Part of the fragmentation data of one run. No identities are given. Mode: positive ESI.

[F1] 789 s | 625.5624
    107.087 : 14
    115.089 : 100
    116.074 : 15
    191.118 : 14
    282.227 : 15
    320.291 : 17
    357.319 : 19
    365.323 : 47
    366.307 : 40
    383.332 : 37
    622.045 : 23
    623.042 : 15
    623.437 : 21
    625.561 : 35

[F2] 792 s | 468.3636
    109.104 : 4
    160.078 : 9
    165.093 : 4
    166.098 : 3
    186.068 : 35
    187.072 : 5
    204.077 : 5
    205.074 : 3
    227.106 : 3
    305.287 : 13
    306.293 : 6
    325.223 : 3
    361.200 : 3
    468.363 : 100

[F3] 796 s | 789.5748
    336.896 : 2
    357.283 : 4
    358.287 : 2
    359.291 : 3
    397.276 : 7
    415.287 : 9
    416.292 : 3
    433.296 : 2
    523.816 : 2
    567.250 : 2
    766.948 : 2
    786.579 : 2
    787.533 : 2
    789.575 : 100

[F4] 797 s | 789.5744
    135.126 : 2
    152.169 : 2
    184.078 : 5
    237.194 : 2
    269.069 : 2
    357.281 : 5
    358.285 : 4
    359.288 : 2
    397.275 : 4
    415.291 : 13
    543.301 : 2
    619.464 : 2
    787.561 : 4
    789.576 : 100

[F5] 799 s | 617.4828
    147.116 : 8
    222.131 : 6
    276.205 : 7
    335.222 : 9
    337.243 : 38
    338.244 : 6
    339.255 : 11
    340.261 : 12
    349.236 : 8
    451.290 : 8
    452.282 : 8
    614.538 : 6
    615.473 : 40
    617.480 : 100

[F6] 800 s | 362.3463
    109.105 : 12
    110.062 : 7
    112.076 : 7
    128.109 : 12
    135.118 : 13
    145.101 : 7
    151.113 : 13
    179.145 : 15
    180.146 : 7
    271.250 : 7
    278.249 : 8
    289.254 : 8
    334.344 : 6
    362.347 : 100

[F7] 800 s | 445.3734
    137.097 : 9
    149.099 : 14
    163.116 : 11
    164.083 : 22
    165.094 : 100
    166.100 : 12
    173.135 : 10
    179.072 : 18
    189.095 : 9
    191.112 : 17
    203.110 : 18
    205.125 : 29
    219.141 : 10
    428.372 : 10

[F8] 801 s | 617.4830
    159.117 : 18
    195.112 : 13
    279.240 : 13
    321.233 : 12
    328.023 : 12
    335.216 : 14
    337.239 : 38
    339.253 : 12
    365.168 : 14
    428.160 : 13
    451.275 : 13
    615.467 : 50
    615.518 : 13
    617.487 : 100

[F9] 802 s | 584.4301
    145.103 : 11
    157.104 : 6
    160.091 : 17
    175.149 : 5
    197.137 : 6
    198.138 : 5
    211.151 : 6
    286.134 : 19
    286.196 : 5
    287.139 : 6
    288.149 : 10
    299.144 : 100
    300.146 : 17
    301.157 : 22

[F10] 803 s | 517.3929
    52.010 : 4
    123.120 : 4
    191.106 : 4
    229.163 : 4
    259.217 : 5
    314.158 : 4
    339.228 : 4
    343.024 : 4
    356.329 : 5
    360.032 : 4
    515.273 : 4
    515.416 : 6
    515.522 : 4
    517.393 : 100

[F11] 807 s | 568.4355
    119.087 : 77
    133.102 : 85
    145.103 : 100
    157.104 : 83
    159.118 : 62
    171.120 : 66
    173.136 : 61
    175.150 : 48
    185.137 : 49
    197.135 : 60
    209.136 : 65
    211.152 : 65
    223.150 : 52
    338.266 : 62

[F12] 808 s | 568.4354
    119.088 : 58
    133.103 : 68
    143.087 : 52
    145.104 : 97
    157.104 : 100
    159.120 : 73
    171.119 : 61
    173.134 : 74
    175.151 : 70
    183.118 : 58
    185.135 : 60
    197.136 : 56
    209.135 : 63
    338.264 : 49

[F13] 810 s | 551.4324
    107.088 : 53
    109.103 : 55
    119.088 : 100
    121.104 : 60
    133.102 : 86
    135.120 : 56
    145.104 : 74
    157.105 : 52
    159.120 : 75
    175.152 : 79
    195.120 : 46
    197.134 : 81
    211.151 : 61
    223.152 : 71

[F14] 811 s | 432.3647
    123.083 : 5
    135.082 : 8
    151.078 : 61
    152.086 : 26
    163.114 : 7
    164.085 : 55
    165.091 : 14
    177.092 : 14
    189.093 : 14
    190.102 : 5
    191.109 : 100
    192.112 : 18
    205.124 : 13
    295.308 : 5

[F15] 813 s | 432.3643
    122.074 : 5
    135.083 : 5
    151.077 : 42
    152.083 : 13
    164.084 : 33
    165.091 : 5
    167.077 : 5
    173.100 : 5
    189.093 : 15
    191.109 : 100
    192.111 : 16
    203.110 : 5
    205.126 : 4
    295.302 : 6

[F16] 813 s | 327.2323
    117.115 : 11
    129.074 : 10
    149.129 : 10
    187.122 : 17
    192.873 : 15
    200.893 : 10
    217.894 : 10
    230.862 : 10
    233.859 : 11
    233.908 : 12
    251.924 : 12
    256.266 : 18
    284.299 : 22
    327.232 : 100

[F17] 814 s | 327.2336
    116.976 : 18
    186.117 : 13
    187.124 : 60
    188.137 : 11
    195.887 : 12
    199.123 : 13
    200.137 : 22
    217.891 : 15
    243.886 : 15
    284.296 : 13
    312.260 : 21
    325.215 : 14
    325.334 : 21
    327.234 : 100

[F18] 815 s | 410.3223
    91.058 : 13
    109.103 : 20
    123.080 : 12
    149.132 : 15
    151.077 : 100
    163.081 : 13
    175.074 : 23
    189.094 : 42
    191.111 : 45
    203.110 : 23
    219.093 : 13
    271.248 : 13
    301.149 : 17
    314.228 : 14

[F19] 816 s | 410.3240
    121.106 : 27
    151.077 : 100
    152.081 : 20
    164.126 : 17
    169.020 : 17
    172.094 : 17
    184.171 : 17
    189.097 : 23
    190.099 : 22
    191.110 : 59
    192.105 : 18
    203.108 : 35
    301.139 : 18
    367.339 : 18

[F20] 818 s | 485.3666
    94.033 : 5
    105.074 : 4
    110.109 : 4
    131.090 : 5
    137.062 : 12
    195.128 : 5
    205.130 : 5
    217.109 : 5
    261.192 : 5
    267.094 : 5
    442.418 : 5
    483.300 : 8
    483.389 : 12
    485.365 : 100

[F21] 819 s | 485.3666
    137.063 : 8
    149.176 : 3
    151.072 : 3
    204.112 : 3
    227.023 : 3
    228.111 : 3
    307.252 : 3
    311.111 : 3
    377.189 : 3
    380.757 : 3
    402.309 : 4
    408.127 : 3
    483.387 : 17
    485.366 : 100

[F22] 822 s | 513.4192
    117.071 : 4
    157.989 : 4
    165.105 : 4
    177.055 : 4
    189.168 : 4
    229.169 : 4
    249.033 : 3
    256.267 : 6
    284.300 : 4
    362.404 : 4
    369.355 : 6
    469.327 : 4
    511.422 : 4
    513.419 : 100

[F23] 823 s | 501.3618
    119.967 : 10
    165.092 : 12
    173.142 : 10
    196.865 : 10
    298.212 : 10
    347.187 : 11
    357.283 : 13
    375.291 : 87
    376.299 : 28
    425.286 : 11
    432.321 : 11
    455.361 : 11
    457.381 : 15
    501.361 : 100

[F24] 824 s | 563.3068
    119.088 : 3
    121.103 : 5
    434.235 : 4
    435.261 : 4
    436.266 : 5
    447.221 : 5
    448.226 : 5
    448.259 : 5
    534.282 : 5
    535.282 : 11
    535.381 : 4
    535.416 : 3
    536.279 : 5
    563.309 : 100

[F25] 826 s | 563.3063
    177.161 : 6
    223.178 : 6
    282.283 : 8
    406.209 : 8
    436.266 : 7
    447.221 : 13
    448.264 : 6
    463.250 : 7
    534.254 : 10
    534.295 : 7
    535.295 : 9
    535.309 : 11
    536.309 : 7
    563.307 : 100

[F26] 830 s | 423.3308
    107.088 : 9
    109.104 : 12
    137.099 : 12
    137.137 : 8
    149.099 : 10
    149.135 : 11
    165.094 : 100
    166.098 : 11
    189.126 : 8
    191.108 : 9
    203.109 : 25
    205.125 : 26
    217.126 : 10
    231.140 : 7

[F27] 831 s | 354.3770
    128.862 : 5
    168.878 : 4
    172.102 : 4
    172.169 : 6
    197.764 : 7
    247.198 : 4
    280.209 : 5
    282.300 : 4
    284.298 : 52
    285.305 : 10
    286.300 : 4
    298.119 : 4
    352.270 : 5
    354.378 : 100

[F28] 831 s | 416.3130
    105.074 : 23
    119.087 : 30
    128.064 : 28
    133.101 : 36
    143.085 : 28
    145.101 : 100
    149.099 : 27
    156.090 : 30
    157.101 : 44
    168.094 : 29
    169.103 : 29
    170.112 : 31
    181.099 : 27
    183.122 : 41

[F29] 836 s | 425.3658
    111.053 : 12
    121.106 : 22
    135.119 : 19
    165.093 : 37
    171.214 : 12
    173.021 : 12
    191.184 : 21
    203.109 : 21
    205.125 : 42
    228.114 : 14
    231.139 : 16
    243.141 : 15
    299.191 : 17
    425.365 : 100

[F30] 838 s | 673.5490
    147.117 : 16
    227.145 : 16
    245.155 : 18
    273.184 : 10
    283.258 : 13
    299.261 : 10
    309.262 : 56
    310.313 : 10
    337.256 : 32
    338.260 : 21
    355.267 : 100
    356.268 : 24
    357.279 : 20
    373.280 : 14

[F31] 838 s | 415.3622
    97.105 : 8
    123.083 : 8
    149.093 : 10
    151.078 : 100
    152.082 : 8
    159.120 : 8
    163.081 : 7
    165.095 : 9
    177.094 : 41
    178.098 : 8
    189.095 : 9
    191.109 : 27
    192.112 : 9
    205.126 : 26

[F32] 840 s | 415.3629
    141.073 : 9
    149.062 : 12
    151.079 : 100
    161.065 : 9
    173.096 : 14
    176.100 : 10
    177.092 : 54
    189.095 : 14
    191.115 : 47
    201.134 : 10
    205.127 : 11
    280.286 : 10
    286.272 : 10
    302.141 : 12

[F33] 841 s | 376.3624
    91.056 : 10
    98.070 : 12
    121.105 : 10
    135.119 : 9
    155.002 : 12
    155.091 : 9
    193.162 : 9
    247.914 : 9
    276.060 : 11
    289.256 : 9
    292.279 : 9
    296.224 : 9
    338.024 : 10
    376.361 : 100

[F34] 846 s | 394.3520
    100.046 : 1
    106.067 : 1
    131.090 : 1
    134.099 : 18
    134.129 : 1
    135.100 : 2
    282.219 : 1
    282.243 : 1
    322.255 : 4
    323.263 : 4
    324.273 : 1
    349.244 : 1
    358.141 : 1
    394.351 : 100

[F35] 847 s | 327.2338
    117.963 : 11
    119.084 : 11
    126.977 : 13
    135.124 : 12
    180.142 : 12
    185.114 : 11
    212.083 : 12
    215.891 : 13
    224.871 : 11
    233.898 : 15
    235.896 : 14
    261.904 : 16
    325.279 : 15
    327.235 : 100

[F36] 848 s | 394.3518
    106.069 : 1
    133.095 : 1
    134.099 : 18
    135.102 : 1
    210.131 : 1
    322.257 : 4
    323.264 : 4
    324.266 : 1
    394.352 : 100

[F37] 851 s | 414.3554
    135.077 : 7
    145.102 : 5
    150.071 : 17
    151.078 : 100
    152.083 : 20
    162.072 : 6
    164.088 : 9
    174.100 : 6
    177.095 : 8
    183.187 : 7
    191.110 : 28
    192.114 : 7
    205.127 : 13
    414.350 : 30

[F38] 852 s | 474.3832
    142.073 : 14
    151.078 : 17
    167.074 : 45
    195.115 : 13
    233.119 : 14
    303.231 : 12
    315.311 : 24
    400.364 : 47
    401.363 : 18
    431.355 : 14
    456.374 : 52
    457.363 : 16
    471.367 : 13
    474.384 : 100

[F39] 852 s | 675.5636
    135.118 : 8
    149.134 : 9
    161.132 : 7
    175.152 : 8
    195.143 : 19
    215.191 : 10
    229.159 : 9
    243.216 : 8
    247.174 : 13
    247.245 : 9
    283.266 : 10
    339.277 : 14
    357.284 : 100
    358.288 : 25

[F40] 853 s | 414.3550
    138.072 : 7
    149.100 : 7
    150.068 : 25
    151.078 : 100
    151.944 : 7
    152.084 : 24
    164.084 : 7
    165.093 : 9
    177.095 : 9
    191.110 : 36
    192.113 : 10
    219.139 : 9
    368.361 : 7
    414.360 : 25

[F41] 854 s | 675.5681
    135.116 : 9
    147.122 : 8
    149.137 : 9
    181.157 : 9
    215.180 : 12
    223.169 : 8
    229.198 : 9
    247.171 : 11
    261.187 : 17
    265.264 : 9
    283.269 : 11
    339.273 : 26
    357.285 : 100
    358.286 : 21

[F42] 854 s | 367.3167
    113.059 : 13
    149.132 : 20
    173.105 : 14
    177.066 : 13
    185.115 : 14
    186.122 : 19
    187.125 : 100
    196.107 : 14
    225.748 : 28
    242.155 : 13
    283.233 : 14
    285.215 : 13
    327.235 : 15
    367.317 : 78

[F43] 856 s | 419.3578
    125.062 : 5
    141.057 : 4
    153.057 : 100
    154.061 : 13
    419.358 : 11

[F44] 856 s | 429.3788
    137.098 : 10
    149.098 : 11
    163.113 : 19
    165.093 : 100
    166.096 : 19
    173.098 : 6
    175.117 : 12
    177.094 : 22
    191.108 : 25
    205.123 : 19
    219.142 : 14
    233.157 : 8
    247.169 : 6
    429.377 : 19

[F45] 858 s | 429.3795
    137.097 : 10
    149.098 : 14
    163.115 : 14
    165.094 : 100
    166.097 : 12
    175.116 : 7
    177.094 : 24
    189.132 : 7
    191.109 : 14
    203.107 : 5
    205.124 : 19
    219.141 : 12
    233.158 : 6
    429.375 : 13

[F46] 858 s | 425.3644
    111.048 : 27
    137.098 : 21
    165.094 : 100
    172.089 : 23
    174.996 : 22
    177.099 : 35
    187.155 : 26
    198.996 : 22
    219.145 : 31
    233.159 : 34
    261.195 : 19
    355.311 : 20
    411.383 : 22
    425.368 : 58

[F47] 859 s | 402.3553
    107.055 : 12
    109.065 : 8
    136.053 : 35
    137.062 : 88
    138.070 : 41
    149.062 : 11
    150.069 : 25
    159.085 : 8
    163.080 : 8
    172.136 : 10
    177.093 : 100
    178.095 : 11
    191.112 : 15
    402.354 : 43

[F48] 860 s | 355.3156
    173.109 : 6
    186.116 : 9
    187.125 : 100
    187.156 : 5
    188.127 : 18
    199.128 : 6
    200.133 : 9
    201.137 : 5
    213.138 : 8
    327.286 : 7
    340.291 : 10
    341.290 : 9
    344.203 : 5
    355.316 : 84

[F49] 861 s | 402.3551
    109.067 : 10
    121.066 : 7
    123.048 : 7
    136.054 : 26
    137.062 : 100
    138.070 : 40
    150.068 : 18
    151.077 : 8
    163.078 : 10
    164.087 : 5
    177.094 : 83
    178.097 : 12
    191.109 : 6
    402.356 : 42

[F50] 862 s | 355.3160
    169.111 : 5
    173.109 : 7
    186.116 : 6
    187.126 : 81
    188.128 : 6
    199.122 : 6
    200.131 : 8
    284.304 : 9
    312.329 : 6
    314.232 : 6
    340.293 : 15
    341.288 : 10
    353.367 : 7
    355.314 : 100

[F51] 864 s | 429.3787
    137.098 : 5
    149.099 : 12
    151.078 : 5
    163.114 : 18
    165.094 : 100
    166.096 : 10
    175.114 : 7
    177.093 : 16
    187.114 : 4
    191.109 : 14
    205.125 : 14
    219.140 : 8
    233.156 : 4
    429.377 : 12

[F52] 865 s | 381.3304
    71.915 : 7
    105.073 : 7
    147.087 : 8
    163.131 : 7
    186.117 : 17
    187.125 : 44
    197.079 : 7
    199.126 : 9
    200.133 : 8
    248.166 : 7
    253.199 : 9
    299.311 : 7
    366.303 : 15
    381.330 : 100

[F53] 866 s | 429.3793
    137.098 : 6
    149.098 : 12
    151.078 : 8
    163.114 : 16
    164.086 : 7
    165.094 : 100
    166.097 : 13
    167.074 : 8
    175.114 : 6
    177.094 : 20
    191.110 : 16
    205.125 : 19
    219.140 : 11
    429.378 : 12

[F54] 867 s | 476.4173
    151.078 : 26
    165.058 : 16
    165.095 : 17
    167.073 : 100
    168.075 : 13
    189.094 : 9
    193.089 : 13
    203.110 : 9
    207.104 : 25
    217.123 : 9
    221.121 : 14
    235.134 : 11
    431.358 : 50
    432.360 : 14

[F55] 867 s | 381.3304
    156.016 : 7
    169.016 : 5
    172.105 : 7
    173.112 : 6
    174.116 : 9
    186.119 : 7
    187.126 : 62
    199.125 : 22
    213.137 : 7
    219.180 : 6
    227.157 : 5
    242.170 : 8
    366.309 : 13
    381.331 : 100

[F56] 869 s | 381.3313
    66.066 : 4
    154.829 : 5
    172.105 : 7
    173.110 : 6
    174.121 : 6
    186.116 : 8
    187.126 : 44
    188.127 : 6
    199.124 : 13
    212.134 : 6
    214.256 : 6
    229.154 : 5
    366.307 : 6
    381.330 : 100

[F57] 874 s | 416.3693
    64.057 : 8
    136.080 : 8
    150.070 : 45
    151.077 : 100
    152.082 : 13
    173.107 : 8
    178.095 : 11
    179.108 : 13
    189.093 : 10
    191.110 : 21
    304.169 : 9
    320.168 : 8
    414.472 : 13
    416.369 : 33

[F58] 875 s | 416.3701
    122.075 : 3
    123.083 : 5
    150.070 : 26
    151.078 : 100
    152.083 : 16
    153.087 : 2
    163.079 : 3
    164.085 : 3
    177.093 : 4
    191.109 : 19
    192.114 : 3
    205.124 : 3
    416.370 : 31

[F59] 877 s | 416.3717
    123.083 : 3
    150.070 : 20
    151.079 : 100
    152.083 : 14
    164.086 : 3
    177.094 : 5
    191.110 : 20
    192.113 : 3
    416.371 : 24

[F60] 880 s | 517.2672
    149.066 : 6
    236.240 : 5
    435.243 : 5
    461.260 : 8
    461.309 : 5
    471.694 : 6
    487.272 : 6
    488.223 : 14
    490.277 : 5
    490.308 : 5
    491.550 : 6
    496.483 : 6
    515.456 : 5
    517.269 : 100

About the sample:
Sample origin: Homo sapiens
Acquired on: maXis
Study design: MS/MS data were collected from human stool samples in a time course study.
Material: stool
Method: maXis instrument, MS/MS
Data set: Human Stool Study from Human Stool
Tags: Human, Time Course, Stool
Accession: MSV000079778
